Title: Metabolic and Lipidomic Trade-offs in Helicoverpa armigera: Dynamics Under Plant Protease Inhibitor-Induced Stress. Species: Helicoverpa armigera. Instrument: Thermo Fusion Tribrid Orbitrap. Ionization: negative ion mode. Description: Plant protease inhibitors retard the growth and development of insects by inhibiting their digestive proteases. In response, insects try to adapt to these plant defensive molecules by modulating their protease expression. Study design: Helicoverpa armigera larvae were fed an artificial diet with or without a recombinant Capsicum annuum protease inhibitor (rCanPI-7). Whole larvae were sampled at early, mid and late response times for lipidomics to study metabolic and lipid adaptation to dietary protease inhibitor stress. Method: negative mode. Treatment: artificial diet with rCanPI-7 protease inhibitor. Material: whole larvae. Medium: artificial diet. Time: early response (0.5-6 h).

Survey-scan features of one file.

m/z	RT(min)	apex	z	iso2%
941.2164	6.76	2.5e4	1	-
550.2819	6.76	2.5e4	-	-
591.2507	6.76	1.8e4	-	-
1009.2043	6.76	1.8e4	-	-
863.2003	6.76	1.3e4	-	-
465.3232	6.76	1.2e4	-	-
731.2377	6.76	1.2e4	-	-
1077.1916	6.76	1.0e4	-	-
873.2290	6.79	3.0e4	1	-
523.2631	6.79	2.4e4	-	-
659.2383	6.79	1.9e4	-	-
727.2256	6.79	1.4e4	-	-
897.6495	6.79	1.3e4	-	-
795.2132	6.79	1.0e4	-	-
663.2497	6.79	9.3e3	-	-
591.3208	6.82	2.9e4	-	-
500.3955	6.85	3.8e4	1	-
499.3638	6.85	2.5e4	1	-
439.8883	6.85	1.6e4	-	-
704.5314	6.85	1.3e4	-	-
571.3521	6.85	1.3e4	-	-
611.4293	6.85	1.1e4	-	-
367.2464	6.85	9.8e3	-	-
400.1557	6.88	6.9e4	1	-
657.4222	6.88	6.3e4	1	10
494.3335	6.88	4.5e4	1	-
590.4509	6.88	4.4e4	-	-
711.5058	6.88	3.8e4	1	-
475.3277	6.88	3.7e4	1	-
693.4951	6.88	3.3e4	1	-
709.4899	6.88	2.7e4	1	-
478.3311	6.88	1.9e4	-	-
325.2019	6.88	1.7e4	-	-
384.1609	6.88	1.7e4	-	-
701.4768	6.88	1.6e4	-	-
432.1137	6.88	1.6e4	-	-
683.4657	6.88	1.6e4	1	-
771.5009	6.88	1.3e4	-	-
647.3930	6.88	1.3e4	-	-
674.4123	6.88	1.1e4	-	-
376.1292	6.88	1.0e4	-	-
371.1530	6.91	5.6e4	-	-
338.1972	6.91	5.2e4	-	-
559.3075	6.91	5.2e4	-	-
594.3959	6.91	4.9e4	1	-
361.1632	6.91	4.7e4	1	-
551.3050	6.91	3.6e4	1	-
856.5347	6.91	3.1e4	1	-
353.1638	6.91	3.0e4	-	-
374.1320	6.91	3.0e4	-	-
433.1126	6.91	2.8e4	-	-
423.1456	6.91	2.4e4	-	-
236.1053	6.91	2.2e4	-	-
301.2384	6.91	2.1e4	-	-
525.3797	6.91	2.1e4	1	-
691.4791	6.91	2.1e4	-	-
442.1664	6.91	1.9e4	-	-
430.1134	6.91	1.6e4	-	-
427.1143	6.91	1.6e4	-	-
431.1116	6.91	1.6e4	-	-
681.4496	6.91	1.3e4	-	-
435.1149	6.91	1.1e4	-	-
659.4509	6.91	1.1e4	-	-
308.7457	6.91	1.1e4	-	-
699.4607	6.91	1.1e4	-	-
611.4895	6.91	1.0e4	-	-
943.4719	6.94	5.9e4	1	-
473.2825	6.94	2.9e4	1	-
1011.4591	6.94	2.9e4	1	-
381.1612	6.94	2.6e4	-	-
627.2951	6.94	2.4e4	1	-
695.2826	6.94	2.0e4	-	-
543.3000	6.94	1.4e4	-	-
320.7751	6.94	1.4e4	-	-
763.5369	6.94	1.3e4	-	-
1147.4339	6.94	1.3e4	-	-
575.3737	6.94	1.2e4	-	-
837.4864	6.94	1.1e4	1	-
429.1506	6.94	1.0e4	-	-
353.2697	6.97	3.8e4	1	-
599.3955	6.97	3.0e4	1	-
377.2727	6.97	2.7e4	-	-
703.5275	6.97	2.6e4	-	-
1079.4466	6.97	1.9e4	1	-
769.5005	6.97	1.6e4	-	-
261.1344	6.97	1.4e4	-	-
447.3328	6.97	1.2e4	-	-
707.4742	6.97	1.1e4	-	-
323.2203	6.97	1.1e4	-	-
668.3918	6.97	1.0e4	-	-
310.1739	6.97	1.0e4	-	-
642.3499	6.97	9.9e3	-	-
318.7742	6.97	9.8e3	-	-
459.3481	7.00	2.0e4	1	-
508.3408	7.03	4.4e4	1	-
417.3373	7.03	2.7e4	1	-
371.9008	7.03	1.8e4	-	-
875.5311	7.06	4.4e4	1	20
383.3165	7.06	1.5e4	-	-
768.4824	7.06	1.2e4	-	-
636.4064	7.09	4.3e4	1	-
596.3934	7.09	3.5e4	-	-
873.5157	7.09	3.2e4	1	-
456.2184	7.09	2.3e4	-	-
533.2345	7.09	2.3e4	1	39
620.4113	7.09	1.3e4	-	-
440.2232	7.09	1.3e4	-	-
521.3271	7.09	1.1e4	1	-
670.4823	7.09	9.6e3	-	-
905.5425	7.12	1.5e4	-	-
859.5347	7.12	1.5e4	-	-
649.4799	7.12	1.3e4	-	-
662.4221	7.15	8.1e4	1	16
426.1714	7.15	5.9e4	1	-
397.1685	7.15	4.0e4	1	-
400.1477	7.15	3.6e4	-	-
265.1479	7.15	3.2e4	-	-
459.1283	7.15	2.9e4	-	-
536.3722	7.15	2.6e4	1	-
379.1793	7.15	2.5e4	-	-
505.3357	7.15	2.2e4	-	-
407.1767	7.15	1.9e4	-	-
468.1820	7.15	1.9e4	-	-
456.1291	7.15	1.9e4	-	-
928.5534	7.15	1.4e4	1	-
449.1613	7.15	1.4e4	-	-
329.1524	7.15	1.3e4	-	-
485.2105	7.15	1.2e4	-	-
410.1764	7.15	1.1e4	-	-
328.1683	7.15	1.1e4	-	-
651.3754	7.15	9.7e3	-	-
996.5403	7.15	9.4e3	-	-
593.4790	7.18	5.4e4	1	13
646.4272	7.18	3.3e4	1	-
563.5046	7.18	2.4e4	-	-
695.5225	7.18	1.8e4	1	-
457.1273	7.18	1.7e4	-	-
453.1298	7.18	1.6e4	-	-
458.1295	7.18	1.4e4	-	-
455.1282	7.18	1.3e4	-	-
461.3637	7.18	9.8e3	-	-
993.5945	7.21	2.9e4	1	-
327.2539	7.24	5.0e4	1	-
840.5397	7.24	3.6e4	-	-
615.3304	7.24	2.9e4	1	-
537.2787	7.24	2.0e4	-	-
525.3348	7.24	2.0e4	-	-
571.3308	7.24	1.5e4	-	-
673.2533	7.24	1.5e4	-	-
983.5659	7.24	1.4e4	1	-
395.2437	7.24	1.1e4	-	-
479.3359	7.24	1.0e4	-	-
683.2823	7.27	8.2e4	1	7
751.2697	7.27	5.6e4	1	-
819.2573	7.27	4.2e4	1	-
721.5375	7.27	4.0e4	1	-
887.2445	7.27	2.6e4	1	-
463.3429	7.27	2.5e4	1	-
675.4954	7.27	2.1e4	-	-
955.2312	7.27	1.6e4	1	-
627.4242	7.27	1.5e4	1	-
1023.2196	7.27	9.7e3	-	-
752.4873	7.29	2.4e4	1	-
837.6283	7.29	2.0e4	-	-
420.2964	7.29	1.3e4	-	-
457.2262	7.32	9.3e4	1	-
349.2358	7.32	3.8e4	1	-
723.5948	7.32	2.2e4	1	-
841.5430	7.32	2.1e4	-	-
613.5412	7.32	1.3e4	-	-
535.1805	7.32	1.3e4	-	-
780.5208	7.32	1.1e4	1	-
641.1639	7.32	9.7e3	-	-
581.3695	7.38	1.6e4	1	-
559.3073	7.41	5.0e4	1	-
627.2948	7.41	2.7e4	1	-
695.2822	7.41	2.1e4	1	-
763.2697	7.41	1.5e4	-	-
850.5448	7.41	1.2e4	1	-
473.2211	7.41	1.0e4	-	-
897.4901	7.44	2.0e4	-	-
341.2695	7.44	1.6e4	-	-
539.4317	7.47	1.4e4	1	-
825.1074	7.47	1.2e4	1	-
876.5604	7.50	2.9e4	1	-
769.4990	7.50	2.7e4	-	-
837.4859	7.50	1.9e4	1	-
746.4984	7.50	1.6e4	1	-
905.4733	7.50	1.6e4	1	-
572.4405	7.53	2.0e4	-	-
788.5086	7.53	1.9e4	-	-
834.5507	7.53	1.7e4	1	-
792.8598	7.56	3.4e4	1	-
697.5243	7.56	2.3e4	-	-
718.8556	7.56	2.3e4	-	-
417.3010	7.56	1.0e4	-	-
860.8472	7.59	1.7e4	-	-
708.8270	7.59	9.9e3	-	-
345.1041	7.59	9.8e3	-	-
571.4369	7.62	5.3e4	-	-
481.3356	7.62	5.1e4	1	-
782.8311	7.62	2.4e4	-	-
697.5387	7.62	1.4e4	-	-
786.8431	7.62	1.4e4	-	-
636.8276	7.62	1.3e4	-	-
605.8877	7.62	1.3e4	-	-
850.8185	7.62	1.2e4	-	-
313.2748	7.62	1.1e4	-	-
666.8416	7.62	1.1e4	-	-
832.5349	7.62	9.5e3	-	-
773.5171	7.65	1.9e4	-	-
698.5277	7.65	9.4e3	-	-
723.5537	7.68	4.6e4	1	-
560.3333	7.68	2.4e4	-	-
628.3215	7.68	1.5e4	-	-
651.4961	7.68	1.1e4	-	-
737.5218	7.71	7.0e4	1	12
493.3133	7.71	4.5e4	1	-
527.3292	7.71	4.3e4	-	-
621.2785	7.71	2.0e4	-	-
567.4629	7.71	1.6e4	1	-
824.2479	7.71	9.9e3	-	-
585.2640	7.71	9.2e3	-	-
595.2929	7.74	9.1e4	1	-
551.2946	7.74	8.2e4	1	39
1009.6615	7.74	6.9e4	1	22
987.6796	7.74	6.4e4	1	23
687.2699	7.74	4.9e4	-	-
578.3134	7.74	4.5e4	-	-
1077.6484	7.74	3.5e4	1	29
685.2625	7.74	2.2e4	1	-
663.2806	7.74	2.2e4	1	-
691.2820	7.74	2.1e4	-	-
494.3167	7.74	2.1e4	-	-
623.2941	7.74	1.9e4	1	-
713.2730	7.74	1.8e4	-	-
689.2657	7.74	1.7e4	1	-
617.2751	7.74	1.7e4	-	-
827.2572	7.74	1.7e4	1	-
895.2442	7.74	1.4e4	1	-
781.2606	7.74	1.2e4	-	-
646.3017	7.74	1.2e4	-	-
699.4700	7.74	1.2e4	-	-
851.6452	7.74	1.0e4	-	-
833.2736	7.77	8.6e4	1	12
493.3202	7.77	6.8e4	1	-
493.3159	7.77	6.8e4	1	-
527.2872	7.77	6.2e4	-	-
553.3208	7.77	6.1e4	1	-
862.5824	7.77	5.9e4	1	19
597.3803	7.77	5.8e4	1	-
901.2610	7.77	5.8e4	1	13
1145.6361	7.77	2.5e4	1	25
493.3072	7.77	1.7e4	-	-
759.2689	7.77	1.7e4	1	-
577.2971	7.77	1.5e4	1	52
645.2850	7.77	1.4e4	1	-
619.2825	7.80	5.1e4	1	-
755.2573	7.80	3.7e4	1	34
397.3324	7.80	2.2e4	1	-
527.2684	7.80	1.1e4	-	-
849.2480	7.80	9.6e3	-	-
770.4986	7.83	3.7e4	-	-
891.2324	7.83	1.9e4	1	-
688.2736	7.83	1.6e4	-	-
926.5390	7.83	1.3e4	1	-
825.2412	7.83	1.1e4	-	-
562.3495	7.83	9.3e3	-	-
495.3623	7.86	2.3e4	-	-
1046.5180	7.89	1.7e4	-	-
753.2499	7.89	1.1e4	-	-
994.5265	7.89	9.7e3	-	-
910.5434	7.92	4.2e4	1	-
494.3564	7.92	3.8e4	-	-
978.5308	7.92	2.8e4	-	-
701.4278	7.92	2.2e4	1	-
877.4875	7.92	1.1e4	-	-
589.3895	7.94	7.3e4	1	-
826.4672	7.94	6.2e4	1	13
977.6001	7.94	5.0e4	1	27
752.4877	7.94	4.9e4	-	-
655.4221	7.94	3.8e4	1	-
836.5666	7.94	3.5e4	1	-
967.5712	7.94	2.5e4	1	36
748.5141	7.94	2.1e4	-	-
908.5272	7.94	1.8e4	1	-
970.2515	7.94	1.6e4	-	-
1091.5781	7.94	1.3e4	1	-
608.4617	7.94	1.0e4	-	-
671.2965	7.94	9.6e3	-	-
459.3271	7.97	7.9e4	-	-
579.3606	7.97	4.3e4	1	-
823.2448	7.97	2.7e4	-	-
703.3672	7.97	2.6e4	-	-
413.3273	7.97	1.4e4	-	-
569.4786	7.97	1.3e4	-	-
495.3033	7.97	1.2e4	-	-
1173.2104	7.97	1.0e4	-	-
1095.1937	7.97	9.9e3	-	-
719.5107	8.00	2.0e4	1	-
606.3795	8.00	1.5e4	-	-
969.2482	8.03	3.4e4	-	-
1037.2353	8.03	2.3e4	1	-
753.4913	8.03	2.0e4	-	-
979.5341	8.03	1.4e4	-	-
822.4911	8.03	1.3e4	-	-
959.2194	8.03	1.3e4	-	-
595.4952	8.06	5.8e4	1	-
631.4696	8.06	3.8e4	1	-
494.3596	8.06	3.2e4	-	-
579.3178	8.06	1.5e4	-	-
615.4051	8.06	1.4e4	-	-
853.4872	8.06	1.1e4	-	-
839.5026	8.09	2.2e4	-	-
728.4875	8.09	1.8e4	1	-
563.3408	8.09	1.7e4	1	-
1105.2231	8.09	1.7e4	1	-
1027.2068	8.09	1.3e4	-	-
587.4321	8.12	2.7e4	1	-
657.4854	8.15	2.2e4	1	-
611.4898	8.15	1.4e4	-	-
542.2344	8.15	1.2e4	-	-
651.4956	8.15	1.0e4	-	-
760.5195	8.18	1.4e4	-	-
526.8562	8.18	1.2e4	-	-
761.5227	8.18	1.1e4	-	-
519.4058	8.24	2.4e4	-	-
383.3530	8.24	2.1e4	-	-
663.4224	8.24	2.0e4	-	-
709.4900	8.24	1.3e4	-	-
355.2853	8.24	1.3e4	-	-
928.8349	8.24	1.2e4	-	-
459.3269	8.27	8.3e4	1	-
683.5006	8.27	4.3e4	1	-
795.4256	8.27	2.0e4	1	-
740.8470	8.27	1.2e4	-	-
673.4095	8.27	1.1e4	-	-
706.8122	8.27	1.0e4	-	-
772.8023	8.27	9.4e3	-	-
659.4508	8.30	5.3e4	1	-
727.4381	8.30	3.0e4	1	-
589.9014	8.30	2.5e4	-	-
619.4219	8.30	2.3e4	1	-
745.4991	8.30	1.7e4	-	-
850.8186	8.30	1.6e4	-	-
863.4131	8.30	1.5e4	1	-
367.9064	8.30	1.4e4	-	-
594.8427	8.30	1.3e4	-	-
813.4862	8.30	1.3e4	-	-
505.3746	8.30	1.2e4	-	-
1033.6261	8.30	1.2e4	-	-
987.6197	8.30	1.2e4	-	-
609.3921	8.30	1.2e4	-	-
747.5149	8.30	1.0e4	-	-
673.8759	8.30	1.0e4	-	-
294.9534	8.30	1.0e4	-	-
568.8404	8.33	2.0e4	-	-
640.8395	8.33	1.2e4	-	-
1003.4467	8.33	1.2e4	1	-
799.3968	8.33	1.1e4	1	-
999.3875	8.33	1.1e4	-	-
713.5212	8.36	7.1e4	1	14
714.8439	8.36	4.4e4	-	-
771.5160	8.36	3.9e4	-	-
595.4345	8.36	3.4e4	1	-
575.4588	8.36	3.3e4	-	-
672.8594	8.36	2.1e4	-	-
636.8278	8.36	2.0e4	-	-
860.8475	8.36	1.9e4	-	-
572.8523	8.36	1.6e4	-	-
653.3914	8.36	1.5e4	-	-
781.5087	8.36	1.4e4	-	-
975.4769	8.36	1.3e4	-	-
786.8436	8.36	1.2e4	-	-
1071.4343	8.36	9.9e3	-	-
435.8939	8.36	9.3e3	-	-
578.8689	8.39	9.0e4	-	-
582.8810	8.39	4.8e4	-	-
650.8685	8.39	3.1e4	-	-
604.8718	8.39	3.0e4	-	-
718.8561	8.39	1.9e4	-	-
537.9006	8.39	1.8e4	-	-
731.4095	8.39	1.7e4	-	-
907.4899	8.39	1.6e4	1	-
605.8880	8.39	1.5e4	-	-
704.8152	8.39	1.4e4	-	-
638.8246	8.39	1.4e4	-	-
840.5056	8.39	1.3e4	-	-
395.2777	8.39	9.9e3	-	-
931.4001	8.39	9.3e3	-	-
1013.4751	8.42	7.0e4	1	-
308.9161	8.42	2.8e4	-	-
401.9253	8.42	2.3e4	-	-
469.9128	8.42	2.1e4	-	-
364.8776	8.42	1.6e4	-	-
570.8367	8.42	1.4e4	-	-
439.8883	8.42	1.3e4	-	-
522.9145	8.42	1.2e4	-	-
377.3061	8.42	1.2e4	-	-
566.9027	8.42	1.1e4	-	-
